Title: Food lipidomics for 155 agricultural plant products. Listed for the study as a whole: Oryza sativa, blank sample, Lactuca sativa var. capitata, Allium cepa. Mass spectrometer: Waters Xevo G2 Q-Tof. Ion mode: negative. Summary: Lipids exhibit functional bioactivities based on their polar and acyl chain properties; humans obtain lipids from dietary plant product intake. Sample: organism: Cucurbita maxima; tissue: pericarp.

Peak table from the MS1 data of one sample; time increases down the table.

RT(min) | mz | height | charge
2.70 | 761.2600 | 2.0e2 | -
2.71 | 320.7207 | 4.1e2 | -
2.71 | 1014.5634 | 3.7e2 | -
2.71 | 257.8240 | 2.2e2 | -
2.71 | 142.8866 | 2.5e2 | -
2.72 | 143.8686 | 2.4e2 | -
2.72 | 123.0562 | 2.3e2 | -
2.73 | 141.8688 | 3.1e2 | -
2.73 | 106.0413 | 2.1e2 | -
2.74 | 160.8427 | 7.2e2 | -
2.74 | 137.0120 | 2.4e2 | -
2.74 | 107.0267 | 1.8e2 | -
2.75 | 219.8461 | 5.6e2 | -
2.75 | 187.8594 | 3.5e2 | -
2.75 | 829.4916 | 1.9e2 | -
2.75 | 144.8834 | 5.0e2 | -
2.75 | 320.7165 | 3.9e2 | -
2.75 | 255.8253 | 2.0e2 | -
2.75 | 557.1086 | 2.8e2 | -
2.76 | 197.8070 | 6.2e2 | -
2.76 | 180.9226 | 2.4e2 | -
2.76 | 189.8572 | 3.2e2 | -
2.76 | 187.8674 | 2.8e2 | -
2.77 | 847.4991 | 5.3e2 | 1
2.77 | 130.0363 | 4.0e2 | -
2.77 | 199.8072 | 5.5e2 | -
2.78 | 485.0681 | 2.4e2 | -
2.78 | 863.4980 | 2.5e2 | -
2.78 | 199.8042 | 4.8e2 | -
2.78 | 164.8335 | 3.1e2 | -
2.78 | 320.7223 | 2.5e2 | -
2.78 | 132.8681 | 2.1e2 | -
2.79 | 691.4427 | 5.8e2 | -
2.79 | 399.9289 | 3.4e2 | -
2.79 | 782.4747 | 2.2e2 | -
2.79 | 760.4822 | 6.8e2 | -
2.80 | 221.8436 | 6.5e2 | -
2.80 | 324.7061 | 3.0e2 | -
2.80 | 194.0878 | 2.6e2 | -
2.80 | 134.8642 | 2.3e2 | -
